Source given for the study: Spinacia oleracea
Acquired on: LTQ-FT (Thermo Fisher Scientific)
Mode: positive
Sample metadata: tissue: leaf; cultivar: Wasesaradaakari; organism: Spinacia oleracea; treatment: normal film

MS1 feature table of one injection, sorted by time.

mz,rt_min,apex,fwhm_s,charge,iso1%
873.437,19.93,9.9e3,9,-,-
785.631,19.96,3.0e4,21,-,-
585.289,19.96,2.7e4,8,-,-
394.906,19.96,2.0e4,21,-,-
460.722,19.96,1.7e4,37,-,-
502.604,19.96,1.6e4,17,-,-
681.440,19.96,1.6e4,13,-,-
368.579,19.96,1.5e4,15,-,-
1009.951,19.96,1.3e4,15,-,-
707.670,19.96,1.2e4,17,-,-
1009.526,19.96,1.2e4,17,-,-
832.868,19.96,1.1e4,14,-,-
543.978,19.96,1.1e4,15,-,-
345.543,19.96,9.9e3,39,-,-
883.713,19.99,3.2e4,17,-,-
883.462,19.99,3.2e4,12,2,68
614.292,19.99,2.9e4,15,-,-
1000.995,19.99,2.7e4,8,-,-
643.339,19.99,2.4e4,19,-,-
883.336,19.99,2.3e4,10,2,123
1001.330,19.99,2.3e4,8,-,-
1009.809,19.99,1.7e4,17,-,-
785.969,19.99,1.7e4,15,-,-
884.212,19.99,1.6e4,17,-,-
544.287,19.99,1.0e4,10,-,-
425.280,20.02,1.3e4,21,-,-
623.210,20.06,1.6e4,8,-,-
249.206,20.06,1.0e4,19,-,-
614.282,20.09,2.5e4,8,-,-
789.786,20.09,2.1e4,8,-,-
1105.683,20.13,1.6e4,23,-,-
598.073,20.13,1.4e4,14,-,-
469.354,20.13,1.3e4,62,-,-
902.787,20.13,1.1e4,15,-,-
843.676,20.13,9.2e3,14,-,-
374.145,20.16,3.2e4,8,-,-
707.093,20.16,2.9e4,19,1,32
597.924,20.16,2.0e4,10,-,-
738.920,20.16,1.8e4,12,-,-
812.910,20.16,1.8e4,15,-,-
902.898,20.16,1.5e4,10,3,89
812.510,20.16,1.4e4,17,2,68
988.975,20.16,1.2e4,14,-,-
691.045,20.16,1.0e4,18,-,-
970.998,20.19,3.3e4,15,2,74
970.874,20.19,2.7e4,15,2,103
648.253,20.19,2.6e4,18,-,-
691.084,20.19,2.5e4,11,-,-
789.807,20.19,2.1e4,14,-,-
862.999,20.19,2.0e4,15,-,-
552.864,20.19,1.8e4,44,-,-
236.184,20.19,1.8e4,9,-,-
738.737,20.19,1.8e4,8,-,-
971.625,20.19,1.6e4,15,-,-
764.496,20.19,1.4e4,10,-,-
647.818,20.19,1.4e4,11,-,-
425.290,20.19,1.2e4,17,-,-
859.808,20.19,9.0e3,9,-,-
864.998,20.19,8.7e3,10,-,-
1015.639,20.19,8.6e3,13,-,-
707.002,20.23,2.4e4,18,1,57
1109.847,20.23,2.1e4,9,-,-
1109.712,20.23,1.9e4,13,-,-
860.182,20.23,1.9e4,14,-,-
598.232,20.23,1.8e4,17,-,-
776.699,20.23,1.8e4,17,-,-
649.167,20.23,1.8e4,21,-,-
863.889,20.23,1.7e4,14,-,-
860.306,20.23,1.6e4,13,-,-
983.063,20.23,1.6e4,12,-,-
1105.715,20.23,1.5e4,15,-,-
812.609,20.23,1.4e4,10,-,-
812.812,20.23,1.4e4,15,-,-
970.748,20.23,1.3e4,14,-,-
460.706,20.23,1.3e4,14,-,-
778.494,20.23,1.2e4,10,-,-
649.000,20.23,1.1e4,9,-,-
764.384,20.23,8.9e3,7,3,188
971.125,20.25,3.3e4,11,-,-
647.416,20.25,2.4e4,9,1,37
777.599,20.25,2.4e4,11,-,-
597.771,20.25,2.3e4,11,-,-
777.700,20.25,1.7e4,17,-,-
1109.999,20.25,1.5e4,13,-,-
739.012,20.25,1.5e4,13,-,-
859.931,20.25,1.3e4,11,2,69
394.917,20.25,1.2e4,15,-,-
552.881,20.25,1.2e4,31,-,-
614.310,20.25,1.2e4,25,-,-
597.925,20.28,3.2e4,9,-,-
1007.047,20.28,2.8e4,7,-,-
1097.301,20.28,2.0e4,9,-,-
764.940,20.28,1.4e4,11,-,-
778.800,20.28,1.2e4,13,-,-
1140.660,20.28,1.1e4,33,-,-
1015.761,20.28,9.6e3,9,-,-
706.708,20.28,9.1e3,15,-,-
249.206,20.28,8.5e3,15,-,-
641.220,20.32,3.2e4,8,-,-
1119.731,20.32,3.0e4,82,-,-
